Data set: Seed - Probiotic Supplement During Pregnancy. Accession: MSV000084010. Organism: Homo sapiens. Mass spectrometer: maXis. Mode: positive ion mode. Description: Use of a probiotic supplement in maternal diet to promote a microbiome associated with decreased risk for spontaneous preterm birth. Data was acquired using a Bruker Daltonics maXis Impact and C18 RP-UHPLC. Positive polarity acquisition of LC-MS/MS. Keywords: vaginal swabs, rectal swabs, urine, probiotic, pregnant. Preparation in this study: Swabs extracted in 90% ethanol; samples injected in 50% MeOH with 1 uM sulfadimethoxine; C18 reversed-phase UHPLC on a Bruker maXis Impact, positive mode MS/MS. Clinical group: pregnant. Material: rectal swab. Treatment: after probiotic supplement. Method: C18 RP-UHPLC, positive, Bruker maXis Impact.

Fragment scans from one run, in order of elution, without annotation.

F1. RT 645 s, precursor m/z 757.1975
above 50% of base peak	438.289, 467.309, 409.266, 496.330, 525.349, 438.791, 380.247, 525.853, 554.373, 447.294
15-50%	389.253, 496.832, 467.810, 117.092, 409.769, 583.394, 505.336, 351.227, 612.410, 554.871, 175.133, 186.123, 157.122, 679.459, 371.238, 233.174, 583.893, 737.501

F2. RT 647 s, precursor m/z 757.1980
above 50% of base peak	438.287, 409.268, 467.308, 496.330, 525.347, 554.370, 380.246, 447.294, 496.831
15-50%	409.767, 554.870, 389.251, 438.792, 175.133, 467.808, 612.416, 525.853, 505.333, 117.091, 583.392, 380.748, 351.223, 641.435, 583.895, 737.502, 563.376, 621.416, 495.324

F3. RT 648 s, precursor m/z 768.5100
above 50% of base peak	764.858, 765.194
15-50%	765.528, 764.523
below 15%	765.860, 766.196, 679.462, 764.188, 766.532, 737.504, 765.080, 117.090, 738.508, 247.047, 249.065

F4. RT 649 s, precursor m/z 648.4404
above 50% of base peak	648.440, 337.104
below 15%	117.959, 115.964, 338.106, 447.299

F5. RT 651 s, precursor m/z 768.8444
above 50% of base peak	765.192, 765.528
15-50%	764.856, 765.862
below 15%	766.196, 764.527, 249.063, 679.465, 115.964, 768.844, 307.104, 117.092, 365.146, 621.417, 447.295, 597.306, 655.375, 765.794, 505.330, 423.182, 347.140, 766.517, 481.215, 175.133, 713.386, 117.960, 367.147, 765.070

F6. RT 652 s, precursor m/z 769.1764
above 50% of base peak	765.527
15-50%	765.862, 765.199
below 15%	766.201, 764.860, 621.412, 766.537, 769.183, 365.147, 655.360, 563.385, 191.022, 99.080, 737.507, 738.506, 175.070, 481.236, 307.106, 157.122, 249.062, 679.460, 108.086, 115.966, 680.459, 117.960, 127.151, 447.292, 389.251

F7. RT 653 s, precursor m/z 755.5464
above 50% of base peak	467.309, 438.288, 496.331, 409.267, 438.790, 380.246, 447.293, 467.809, 525.350, 554.371
15-50%	389.249, 496.831, 525.851, 117.091, 186.125, 583.395, 175.134, 554.872, 313.199, 505.335, 409.770, 583.895, 351.226, 380.752, 524.342, 439.293, 737.505, 612.414

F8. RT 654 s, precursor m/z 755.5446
above 50% of base peak	467.310, 438.288, 409.268, 525.350, 496.330, 380.246, 409.768
15-50%	554.370, 447.294, 351.225, 438.789, 157.103, 389.251, 496.833, 583.391, 467.812, 186.123, 554.870, 525.849, 117.090, 612.415, 313.199, 583.893, 380.746, 487.321, 679.461, 175.133, 505.331

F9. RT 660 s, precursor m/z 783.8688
above 50% of base peak	783.871
15-50%	764.528
below 15%	764.198, 764.855, 782.188, 781.195, 612.414, 115.963, 117.960

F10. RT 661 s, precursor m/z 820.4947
above 50% of base peak	764.526, 764.194, 764.857
15-50%	765.197
below 15%	765.537, 765.862, 337.102, 117.958

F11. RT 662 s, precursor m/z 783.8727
above 50% of base peak	783.870
15-50%	764.194
below 15%	764.862, 764.521, 782.186, 765.184, 781.191, 467.318, 765.865

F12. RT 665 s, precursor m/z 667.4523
above 50% of base peak	667.453
below 15%	365.136, 115.965, 117.960, 190.900, 665.574

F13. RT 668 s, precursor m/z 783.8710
above 50% of base peak	783.871
below 15%	764.522, 764.187, 782.195, 765.202, 764.859, 781.196, 438.283, 496.325, 782.289, 559.511, 765.528, 505.337, 467.809, 467.305, 563.378, 525.851

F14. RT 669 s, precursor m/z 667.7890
above 50% of base peak	667.788
below 15%	129.986

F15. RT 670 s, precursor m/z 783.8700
above 50% of base peak	783.871
below 15%	764.524, 764.190, 764.856, 781.195, 765.191, 496.324, 782.186, 765.525, 525.349, 186.125, 780.813, 496.829, 447.298

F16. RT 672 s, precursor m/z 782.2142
above 50% of base peak	764.527, 764.187
15-50%	764.861, 447.294, 765.180, 779.167
below 15%	779.504, 765.528

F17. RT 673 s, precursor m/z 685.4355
above 50% of base peak	685.436
below 15%	282.281

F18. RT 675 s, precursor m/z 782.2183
above 50% of base peak	764.864, 764.513, 765.205, 778.968, 764.181, 226.953, 496.330, 525.865, 554.377, 409.762
15-50%	778.538, 779.295, 216.924

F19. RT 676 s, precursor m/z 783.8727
above 50% of base peak	783.872
below 15%	764.524, 764.190, 781.190, 389.251, 438.788, 782.196

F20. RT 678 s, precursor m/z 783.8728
above 50% of base peak	783.871
below 15%	764.530, 781.180, 782.197, 525.348

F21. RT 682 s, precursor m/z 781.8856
above 50% of base peak	496.332, 764.182, 467.811, 467.316, 226.950, 409.264, 409.761, 778.553, 158.967, 764.538, 778.815, 583.888, 380.242, 438.286, 554.878, 779.134, 779.561, 764.840
15-50%	641.441

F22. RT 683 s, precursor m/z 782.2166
above 50% of base peak	496.329, 778.831, 226.950, 467.307, 438.290, 612.414, 764.182, 764.858, 779.965
15-50%	409.268, 129.990, 779.159, 679.456, 640.426, 779.033, 447.286

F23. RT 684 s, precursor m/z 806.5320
above 50% of base peak	783.871, 784.205, 783.540
15-50%	784.541, 784.876
below 15%	802.881, 785.211, 216.922, 803.215, 803.542, 265.957, 804.225

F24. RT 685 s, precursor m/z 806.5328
above 50% of base peak	783.872, 783.536, 784.207
15-50%	784.538
below 15%	784.873, 785.207, 803.215, 226.951, 803.561, 783.746, 803.907

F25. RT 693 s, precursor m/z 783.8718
above 50% of base peak	783.872, 783.537, 784.206
below 15%	783.997, 783.672, 783.439, 784.339, 783.166, 784.092, 783.717

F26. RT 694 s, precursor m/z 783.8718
above 50% of base peak	783.872, 783.537, 784.206
below 15%	783.741, 783.969

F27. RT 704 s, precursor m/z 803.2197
above 50% of base peak	783.870, 803.219, 783.534, 784.205
15-50%	784.538
below 15%	226.954, 158.963, 784.879, 200.952, 785.208, 90.976, 129.989, 783.792

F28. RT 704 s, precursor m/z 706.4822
above 50% of base peak	706.480
15-50%	226.952, 365.130
below 15%	265.962, 366.135, 686.802, 158.962, 362.926, 687.128

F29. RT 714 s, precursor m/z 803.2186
above 50% of base peak	803.220
15-50%	783.871, 783.538
below 15%	784.208, 784.534, 226.953, 784.872, 158.964, 90.978, 265.965, 785.194, 430.914

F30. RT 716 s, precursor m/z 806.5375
above 50% of base peak	803.220, 803.553
15-50%	802.883, 803.887
below 15%	783.874, 804.221, 784.206, 783.542, 804.560, 784.539, 226.952, 784.885, 802.543, 804.899, 785.211, 803.461, 804.034, 803.022, 803.789, 804.736

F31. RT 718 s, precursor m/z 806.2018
above 50% of base peak	803.217, 803.553, 802.883
15-50%	803.888, 804.222
below 15%	783.871, 784.207, 804.549, 783.534, 784.548, 226.950, 802.542, 803.069, 803.366, 802.216, 803.751, 803.660, 804.043, 803.432, 803.309

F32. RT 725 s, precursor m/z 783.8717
above 50% of base peak	783.872
below 15%	216.921, 226.951, 716.644, 158.964, 218.920, 129.988, 764.185, 781.185, 466.821, 438.298

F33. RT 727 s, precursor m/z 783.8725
above 50% of base peak	783.874
below 15%	226.952, 158.964, 781.193, 716.662, 216.925, 198.860, 679.463, 157.124, 782.190
